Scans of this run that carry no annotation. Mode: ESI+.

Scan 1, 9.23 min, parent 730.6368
mz,intensity
393.297,100
394.301,74
226.954,15
390.220,14
340.241,13
212.027,12
261.171,12
362.950,11
363.272,11
430.931,11
413.271,10
348.399,10
395.296,10
242.918,10

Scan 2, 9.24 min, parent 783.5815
mz,intensity
393.295,100
413.266,58
414.268,26
394.298,25
395.298,3

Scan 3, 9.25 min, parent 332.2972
mz,intensity
108.042,100
332.295,29
304.302,24
248.234,22
108.081,17
109.055,16
262.248,15
122.097,14
206.190,14
162.123,13
165.004,13
234.218,13
134.102,13
276.287,13

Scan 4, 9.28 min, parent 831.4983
mz,intensity
461.179,100
462.184,33
393.297,29
226.947,26
463.187,21
352.899,17
158.961,17
472.905,17
421.911,16
336.934,15
829.510,15
706.617,13
760.527,13
249.157,13

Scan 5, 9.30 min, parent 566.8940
mz,intensity
226.950,100
158.962,45
431.341,12
131.084,11
185.130,10
191.135,10
289.153,10
278.192,10
320.196,10
565.281,10
95.086,9
344.257,9
381.427,9
181.098,8

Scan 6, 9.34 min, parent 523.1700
mz,intensity
224.137,100
209.112,31
225.138,13
242.147,9
113.022,7
520.473,7
195.099,6
459.224,6
256.130,6
288.081,6
179.105,5
126.023,4
167.074,4
257.136,4

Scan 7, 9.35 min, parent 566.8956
mz,intensity
226.950,100
158.962,43
157.100,14
145.102,11
173.140,11
209.129,11
211.141,10
120.092,10
338.254,9
200.950,9
183.117,9
213.173,9
199.144,8
133.098,8

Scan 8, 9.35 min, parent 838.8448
mz,intensity
430.916,100
226.949,70
362.928,45
498.905,45
566.885,27
158.966,23
363.932,19
706.608,18
431.914,17
213.147,17
342.218,15
160.962,15
481.368,14
294.942,13

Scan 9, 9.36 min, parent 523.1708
mz,intensity
224.136,100
113.021,38
209.113,38
210.117,18
520.471,14
323.037,13
200.948,13
305.211,12
197.102,12
226.944,12
180.101,12
289.078,11
252.872,11
173.139,11

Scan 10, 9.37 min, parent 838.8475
mz,intensity
362.923,100
226.949,98
430.912,96
294.939,45
437.355,28
498.903,25
769.472,24
566.889,19
770.517,18
836.524,18
363.922,18
430.849,18
625.846,17
430.986,17

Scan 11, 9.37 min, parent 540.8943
mz,intensity
200.950,100
538.615,27
538.580,25
202.959,19
437.193,18
508.306,16
537.620,16
210.023,16
226.946,16
201.957,15
206.116,15
213.167,15
159.964,15
309.069,14

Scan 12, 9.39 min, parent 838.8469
mz,intensity
430.912,100
226.949,75
362.922,50
498.909,32
431.921,18
294.935,17
770.501,16
328.202,14
769.489,14
566.942,13
449.350,13
158.964,12
363.942,11
566.898,10

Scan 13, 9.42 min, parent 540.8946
mz,intensity
200.950,100
158.960,15
209.076,14
185.131,14
310.924,13
538.639,12
503.754,11
266.154,11
77.104,11
263.124,11
476.388,11
479.346,10
226.951,10
221.969,10

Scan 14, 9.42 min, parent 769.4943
mz,intensity
769.487,100
226.951,83
362.927,29
765.519,25
430.918,22
294.940,15
766.509,14
519.311,14
498.902,13
216.920,12
521.303,12
242.923,11
294.991,11
376.150,10

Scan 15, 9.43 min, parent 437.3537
mz,intensity
184.887,100
265.819,88
371.227,87
107.084,85
162.098,76
134.102,68
158.961,67
187.223,67
370.281,59
365.186,56
242.194,55
369.264,55
370.143,55
435.223,55

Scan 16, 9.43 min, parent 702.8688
mz,intensity
226.949,100
437.351,19
362.920,18
158.957,15
294.934,13
431.920,9
476.889,9
227.961,8
362.994,8
140.968,8
363.929,8
366.937,8
646.466,8
291.194,8

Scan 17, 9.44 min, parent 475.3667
mz,intensity
449.297,100
210.999,46
335.171,45
135.005,43
450.298,39
263.882,37
382.244,37
473.336,37
121.062,35
298.232,35
200.952,34
408.891,33
230.931,30
431.197,30

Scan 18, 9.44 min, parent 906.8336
mz,intensity
430.912,100
226.950,71
362.931,66
769.503,36
498.898,34
566.882,26
634.869,26
294.942,24
771.504,22
437.345,21
770.489,21
499.902,20
438.388,19
506.269,19

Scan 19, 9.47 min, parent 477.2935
mz,intensity
477.287,100
449.290,35
450.297,26
475.315,23
451.293,19
475.346,12
474.233,9
327.228,9
188.987,8
452.391,8
447.216,8
437.349,7
410.019,7
452.303,7

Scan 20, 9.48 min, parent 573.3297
mz,intensity
437.349,100
438.358,64
135.117,15
369.271,15
158.963,12
200.954,12
226.949,10
260.204,9
373.192,8
378.915,8
174.952,7
145.094,7
434.019,7
439.365,7

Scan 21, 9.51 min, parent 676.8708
mz,intensity
200.951,100
336.926,35
226.949,23
337.923,20
263.123,15
401.938,13
158.965,12
493.160,12
132.966,11
120.983,11
270.971,11
269.953,11
294.949,10
674.511,10

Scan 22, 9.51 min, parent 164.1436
mz,intensity
135.102,100
134.095,81
164.140,51
120.080,35
149.116,31
121.086,29
148.111,27
133.085,21
106.062,18
107.072,17
118.063,13
136.112,12
120.063,12
145.014,8

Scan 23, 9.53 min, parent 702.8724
mz,intensity
226.951,100
362.925,34
158.962,19
263.114,12
227.954,11
430.908,9
514.887,9
584.884,8
220.929,8
265.168,8
637.274,8
265.194,8
364.932,8
294.934,8

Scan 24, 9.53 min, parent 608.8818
mz,intensity
200.949,100
336.930,60
226.949,36
153.092,17
270.984,16
197.973,15
265.970,15
543.276,15
255.226,15
360.259,15
264.277,14
283.254,14
292.286,14
296.267,14

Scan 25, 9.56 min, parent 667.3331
mz,intensity
226.949,100
158.963,64
463.366,58
227.957,19
200.953,15
160.965,15
376.026,15
362.930,13
228.964,13
308.889,13
553.343,13
327.219,12
326.892,12
258.906,12

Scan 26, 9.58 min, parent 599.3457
mz,intensity
463.364,100
464.370,38
158.964,23
466.377,13
226.946,12
597.327,9
597.422,8
182.085,8
294.938,8
90.983,8
318.923,7
344.246,7
596.603,7
537.367,7

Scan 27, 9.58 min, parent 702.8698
mz,intensity
226.949,100
362.928,31
294.943,24
430.909,21
158.964,12
263.118,11
227.948,10
191.984,7
265.965,7
244.175,7
503.301,7
463.396,7
305.261,6
349.149,6

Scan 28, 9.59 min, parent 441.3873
mz,intensity
413.387,100
414.391,30
415.397,12
248.236,7
122.100,6
311.734,6
167.007,5
187.150,5
121.099,5
161.015,5
166.164,5
109.045,4
439.272,4
124.108,4

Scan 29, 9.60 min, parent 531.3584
mz,intensity
463.366,100
464.366,42
226.955,26
158.961,20
255.954,14
150.129,14
528.376,13
181.042,12
482.386,12
485.355,12
294.927,12
381.194,12
188.142,11
200.949,11

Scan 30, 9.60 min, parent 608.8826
mz,intensity
200.950,100
336.925,28
201.954,13
226.949,13
158.962,10
265.956,10
227.952,10
294.938,9
324.319,9
540.374,9
129.981,8
355.143,8
355.184,8
197.975,8

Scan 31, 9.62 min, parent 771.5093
mz,intensity
771.501,100
362.926,35
226.950,33
430.913,15
294.941,9
519.291,8
492.278,8
432.924,7
498.899,7
221.133,7
499.341,7
769.487,6
491.275,6
566.886,6

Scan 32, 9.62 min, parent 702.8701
mz,intensity
226.950,100
158.960,19
294.938,19
430.916,18
362.926,13
498.897,11
263.169,7
200.947,7
209.111,6
362.977,6
563.152,6
152.141,6
226.789,6
295.952,6

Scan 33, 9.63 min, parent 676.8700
mz,intensity
336.925,100
404.915,51
200.953,44
226.950,33
472.909,24
540.896,18
295.271,16
309.193,16
430.913,15
345.149,14
329.173,13
473.903,13
265.958,12
333.222,12

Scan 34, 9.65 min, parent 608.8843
mz,intensity
200.953,100
226.952,22
336.930,17
380.951,12
404.913,12
173.078,11
383.225,11
158.964,10
284.174,10
202.964,10
228.823,10
301.905,10
343.348,10
541.312,10

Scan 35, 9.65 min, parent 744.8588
mz,intensity
336.928,100
200.952,54
404.914,38
201.964,21
217.156,19
266.964,16
495.298,16
241.197,15
493.007,15
678.613,15
216.919,14
676.851,14
337.933,13
472.895,13

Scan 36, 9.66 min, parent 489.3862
mz,intensity
489.381,100
313.172,13
487.407,11
216.919,10
332.985,10
486.503,9
129.981,8
230.924,8
487.442,8
305.239,8
162.940,8
200.960,8
487.376,8
158.963,8

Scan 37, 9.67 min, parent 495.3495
mz,intensity
158.962,100
226.950,66
436.253,18
492.548,18
90.975,16
362.933,16
226.985,14
317.800,13
340.894,13
493.308,13
425.216,13
493.454,12
358.266,12
493.401,11

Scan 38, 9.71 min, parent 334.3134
mz,intensity
334.310,100
129.986,15
109.054,11
98.066,10
152.110,9
304.295,9
178.121,9
122.055,8
232.205,8
274.252,7
306.321,7
316.298,6
124.110,6
331.870,6

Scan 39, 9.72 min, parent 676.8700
mz,intensity
336.928,100
472.902,67
404.914,57
200.951,47
226.951,37
430.919,26
447.909,24
472.968,20
403.944,20
401.948,19
127.085,19
318.950,17
653.845,17
294.934,17

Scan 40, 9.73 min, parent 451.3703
mz,intensity
451.367,100
319.126,12
277.169,10
113.062,9
280.206,9
247.130,8
228.236,7
393.238,7
383.293,7
200.958,7
107.968,6
281.172,6
403.186,6
449.363,5

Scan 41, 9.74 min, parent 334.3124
mz,intensity
334.309,100
306.315,21
129.984,14
208.093,14
232.207,13
122.100,13
234.222,13
109.053,12
134.096,12
165.092,12
200.947,11
211.017,11
159.095,10
218.189,10

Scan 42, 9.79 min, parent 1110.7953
mz,intensity
226.950,100
498.903,29
566.883,25
770.847,25
634.882,23
771.519,21
498.939,18
841.681,18
770.950,17
362.930,16
855.869,16
838.856,15
363.920,14
702.867,14

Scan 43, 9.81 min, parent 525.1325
mz,intensity
522.598,100
523.604,49
225.090,37
290.043,30
226.955,29
252.874,21
194.931,20
224.133,19
266.854,18
160.946,18
182.893,18
351.290,18
200.956,17
254.878,17

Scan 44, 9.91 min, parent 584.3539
mz,intensity
157.996,100
392.254,68
158.963,50
472.220,39
224.136,36
200.948,35
393.251,30
226.952,24
203.144,21
519.272,21
288.087,21
380.181,20
360.213,20
133.102,19

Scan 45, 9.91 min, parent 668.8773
mz,intensity
430.911,100
226.949,39
566.869,30
336.924,25
430.943,22
287.042,21
191.174,19
465.369,19
406.906,19
461.461,19
634.882,19
666.560,19
463.362,19
158.963,18

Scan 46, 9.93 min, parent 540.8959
mz,intensity
200.949,100
129.985,30
336.913,15
539.389,15
268.930,14
140.956,14
158.961,14
310.922,14
388.863,14
252.881,13
265.958,13
269.861,12
254.281,12
250.150,12

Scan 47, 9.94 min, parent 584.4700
mz,intensity
584.463,100
226.949,22
157.994,11
158.965,10
200.949,10
393.274,8
520.279,8
147.114,8
392.255,8
244.972,7
269.241,7
242.924,7
224.130,7
266.959,6

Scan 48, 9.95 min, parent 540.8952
mz,intensity
200.950,100
226.949,50
473.359,25
158.962,24
268.298,19
228.954,17
242.936,16
162.945,16
90.981,15
135.003,15
178.989,15
174.941,14
537.442,14
232.929,13

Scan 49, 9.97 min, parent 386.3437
mz,intensity
108.044,100
94.066,31
302.280,30
344.224,30
95.073,29
358.350,28
248.241,28
262.251,27
317.198,25
368.330,25
253.228,23
198.038,23
258.238,23
120.084,22

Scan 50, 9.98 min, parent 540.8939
mz,intensity
200.950,100
226.951,22
408.336,14
538.611,14
237.162,13
538.601,12
269.974,12
538.582,12
539.307,11
324.358,11
197.968,11
135.001,11
539.265,10
265.961,10

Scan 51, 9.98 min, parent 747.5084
mz,intensity
200.951,100
747.498,41
336.931,39
678.606,30
226.953,29
472.905,21
745.575,17
268.942,13
244.930,11
408.318,11
404.913,11
493.282,11
479.335,11
745.664,11

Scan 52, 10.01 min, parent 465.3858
mz,intensity
465.379,100
226.949,25
158.961,17
129.990,9
242.282,9
202.067,9
106.948,8
214.937,8
124.935,8
263.200,7
463.287,7
162.942,7
271.314,7
200.946,7

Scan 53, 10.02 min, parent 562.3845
mz,intensity
173.129,100
221.133,73
261.159,63
171.114,56
143.083,55
119.082,52
199.146,44
251.175,41
223.142,40
263.174,39
235.143,38
209.128,38
237.159,37
211.142,34

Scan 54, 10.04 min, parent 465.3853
mz,intensity
465.384,100
242.284,30
406.228,28
463.292,22
209.083,21
158.966,19
175.951,18
312.100,16
255.289,16
271.027,16
417.188,15
463.225,15
200.952,15
377.195,15

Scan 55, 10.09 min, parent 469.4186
mz,intensity
441.415,100
442.419,28
466.533,27
467.538,19
220.205,11
129.985,9
200.957,7
327.275,7
386.360,7
124.107,6
199.999,6
243.283,6
290.298,6
108.040,6

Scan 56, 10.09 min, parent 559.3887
mz,intensity
491.393,100
492.397,31
226.952,27
145.100,26
158.106,25
258.066,24
171.118,23
203.149,21
173.128,21
105.069,19
358.240,18
197.136,18
381.260,18
557.359,17

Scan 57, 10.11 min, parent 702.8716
mz,intensity
226.950,100
362.929,30
430.916,25
294.942,13
158.962,12
364.948,6
352.890,5
264.268,5
115.086,5
90.975,5
633.591,5
309.144,5
228.955,5
583.898,5

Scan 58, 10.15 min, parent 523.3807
mz,intensity
523.379,100
521.787,16
226.958,15
334.264,15
349.208,15
428.206,14
158.965,14
292.301,13
521.349,13
323.197,13
414.208,12
352.328,12
185.893,12
481.285,11

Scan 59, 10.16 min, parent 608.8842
mz,intensity
200.953,100
336.929,81
404.912,64
226.951,53
469.369,37
265.962,30
561.375,29
472.900,28
270.979,27
430.916,24
158.972,21
123.088,20
290.908,20
573.845,19

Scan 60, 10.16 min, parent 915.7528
mz,intensity
469.368,100
470.368,20
158.964,20
226.954,11
362.936,8
472.913,5
770.862,5
540.902,5
467.729,4
369.878,4
294.940,4
851.850,4
227.954,4
306.889,3

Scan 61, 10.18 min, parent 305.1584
mz,intensity
305.159,100
164.140,24
212.241,21
91.057,19
218.149,17
194.023,15
290.185,13
206.990,11
277.177,9

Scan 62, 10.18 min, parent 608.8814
mz,intensity
336.929,100
200.952,69
362.924,28
404.913,21
265.956,20
226.955,16
539.440,13
472.913,12
232.271,11
337.928,11
595.480,11
473.951,11
201.012,11
129.991,11

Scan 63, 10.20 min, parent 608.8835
mz,intensity
200.951,100
129.988,16
265.961,13
239.965,12
201.953,11
336.927,11
131.080,10
242.923,10
470.395,10
226.949,10
217.156,10
158.962,10
294.931,10
338.966,10

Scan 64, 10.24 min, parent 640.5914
mz,intensity
283.260,100
284.267,76
255.230,53
311.290,32
226.949,29
313.305,16
173.077,14
404.918,14
256.237,14
270.978,13
312.290,13
191.108,12
216.939,12
439.157,11

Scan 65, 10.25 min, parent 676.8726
mz,intensity
404.914,100
336.923,79
265.961,47
200.957,41
472.897,35
270.970,34
498.892,30
226.951,30
337.928,26
369.121,24
306.126,22
430.919,21
447.906,21
250.157,21

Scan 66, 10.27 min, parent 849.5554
mz,intensity
226.953,100
158.961,86
450.288,65
506.926,65
362.924,61
242.916,58
446.357,58
489.324,58
651.737,58
673.799,58
781.542,58
695.277,57
636.805,56
446.861,55

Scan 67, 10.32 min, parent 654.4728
mz,intensity
586.477,100
226.950,39
587.488,38
200.948,32
158.962,21
300.291,16
336.929,14
587.552,13
209.139,12
584.989,10
405.951,10
588.487,10
297.292,9
385.290,9

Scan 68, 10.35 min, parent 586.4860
mz,intensity
586.480,100
336.926,18
158.961,17
265.960,13
226.949,13
518.426,11
100.044,11
180.102,10
213.130,9
475.380,9
175.951,9
524.288,9
570.487,9
187.162,9

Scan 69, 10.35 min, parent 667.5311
mz,intensity
667.530,100
226.949,86
158.969,27
362.928,24
394.897,21
430.916,17
598.484,17
326.895,16
464.367,16
327.217,15
198.985,14
602.482,14
362.272,14
311.303,14

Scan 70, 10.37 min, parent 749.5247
mz,intensity
749.520,100
226.952,25
469.278,20
409.160,15
158.959,14
292.182,14
134.025,13
679.563,13
217.098,13
683.589,13
226.984,13
437.346,13
586.480,13
216.181,13

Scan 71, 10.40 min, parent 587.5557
mz,intensity
587.553,100
226.955,21
249.159,8
290.049,8
336.257,8
347.294,8
274.888,8
364.314,8
158.966,7
408.886,7
585.290,7
107.083,7
307.206,7
336.923,7

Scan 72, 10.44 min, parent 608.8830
mz,intensity
200.951,100
265.984,14
158.966,14
226.948,13
568.380,13
166.917,13
294.935,13
197.983,12
564.227,12
265.957,11
273.130,11
243.948,11
336.919,11
263.119,10

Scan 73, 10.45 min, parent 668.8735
mz,intensity
362.920,100
226.949,88
430.922,88
158.960,78
532.458,57
279.252,41
283.224,39
514.886,38
354.888,36
294.939,36
566.881,35
431.914,33
605.335,33
216.923,33

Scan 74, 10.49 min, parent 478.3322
mz,intensity
476.340,100
475.344,83
228.271,51
417.374,45
401.297,43
476.499,43
256.295,39
475.313,38
240.059,36
381.179,34
127.040,27
210.104,17

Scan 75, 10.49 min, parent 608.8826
mz,intensity
200.948,100
164.916,32
226.947,18
158.963,17
265.961,16
336.929,14
539.248,14
247.010,12
538.295,11
512.770,11
130.991,11
446.901,11
169.099,10
201.952,10

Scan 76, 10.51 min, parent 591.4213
mz,intensity
591.420,100
588.543,31
589.389,31
226.953,30
588.593,27
589.552,21
553.084,19
150.131,19
487.364,18
243.211,17
257.225,17
560.258,17
257.232,17
272.893,17

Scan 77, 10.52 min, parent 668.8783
mz,intensity
226.951,100
430.917,68
158.964,38
362.928,35
600.498,34
634.887,34
431.912,24
394.885,23
566.886,23
600.510,22
393.311,21
232.900,20
332.094,19
294.962,18

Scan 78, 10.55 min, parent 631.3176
mz,intensity
194.127,100
226.951,95
631.320,58
225.089,46
158.965,46
240.117,39
396.231,24
362.930,19
284.104,17
519.193,14
367.190,13
242.111,12
226.098,12
285.112,11

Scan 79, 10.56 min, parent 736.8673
mz,intensity
226.951,100
430.914,71
362.929,45
495.576,29
158.964,29
566.886,23
150.126,19
430.961,19
668.543,19
498.908,18
533.912,16
466.980,16
567.498,16
634.883,15

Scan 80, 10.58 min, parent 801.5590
mz,intensity
801.549,100
362.920,46
226.946,40
799.694,29
430.912,29
158.961,27
420.907,26
391.049,22
473.354,21
296.170,21
411.286,21
547.472,20
431.925,19
799.500,19

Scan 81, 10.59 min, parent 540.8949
mz,intensity
200.950,100
226.946,36
158.962,30
275.174,18
120.050,18
197.972,17
90.979,17
242.923,17
148.107,16
129.993,16
538.602,16
243.936,16
135.000,15
200.881,15

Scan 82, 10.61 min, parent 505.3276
mz,intensity
437.333,100
438.340,28
200.950,17
158.961,15
252.872,13
367.197,12
220.172,11
125.016,10
226.944,10
503.392,10
375.261,10
209.067,9
232.913,9
277.142,9

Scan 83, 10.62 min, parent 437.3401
mz,intensity
437.338,100
172.047,21
149.132,20
365.227,19
209.074,18
296.992,17
318.215,17
191.178,16
123.042,15
394.310,15
179.065,14
137.132,14
418.150,14
167.109,13

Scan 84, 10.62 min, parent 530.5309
mz,intensity
530.530,100
226.951,40
482.383,33
294.937,24
527.306,20
150.132,19
253.095,18
158.963,17
200.949,17
283.712,17
362.922,17
159.963,16
437.339,16
440.424,14

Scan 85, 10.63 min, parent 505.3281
mz,intensity
437.334,100
438.343,29
263.125,10
437.411,10
237.184,9
307.164,9
123.044,8
172.171,8
309.166,8
373.185,8
175.955,8
256.262,8
228.074,8
503.482,8

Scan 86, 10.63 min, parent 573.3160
mz,intensity
437.337,100
158.960,41
438.342,36
226.950,35
362.926,24
530.533,22
570.479,20
281.244,16
531.544,16
571.480,16
353.101,16
158.110,16
200.948,15
427.193,15

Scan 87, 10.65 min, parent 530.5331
mz,intensity
530.531,100
226.948,97
158.965,82
159.967,30
495.348,28
243.943,26
280.973,26
294.932,26
140.141,24
429.239,24
200.956,22
393.302,21
159.037,20
342.269,20

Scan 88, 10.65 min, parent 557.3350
mz,intensity
209.114,100
158.963,42
226.950,40
557.339,39
225.102,14
227.123,14
200.947,13
335.061,10
210.117,10
298.911,10
265.165,10
180.110,9
273.267,9
293.207,9

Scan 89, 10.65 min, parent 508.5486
mz,intensity
508.549,100
226.946,15
158.961,9
175.954,8
164.015,8
256.274,7
236.993,7
284.301,7
129.991,7
270.311,7
223.091,7
506.575,6
200.959,6
438.336,6

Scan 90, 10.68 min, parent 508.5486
mz,intensity
252.139,100
322.391,84
158.997,81
506.523,77
141.181,75
506.384,75
166.136,74
506.436,71
371.230,70
408.950,70
506.663,70
438.393,68
256.306,65
240.751,64

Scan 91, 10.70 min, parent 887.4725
mz,intensity
226.988,100
611.382,52
227.988,40
405.004,38
653.675,38
682.587,37
657.528,36
716.683,36
591.384,35
607.371,35
337.324,34
496.655,34
563.347,34
150.155,34

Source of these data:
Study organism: Scleractinia
Instrument: maXis
Preparation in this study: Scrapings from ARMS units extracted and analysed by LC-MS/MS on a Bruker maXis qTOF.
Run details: material: ARMS unit scrapings; method: maXis qTOF LC-MS; setting: coral reef with pH gradient, Papua New Guinea
Project: Papua New Guinea pH gradient ARMS
Repository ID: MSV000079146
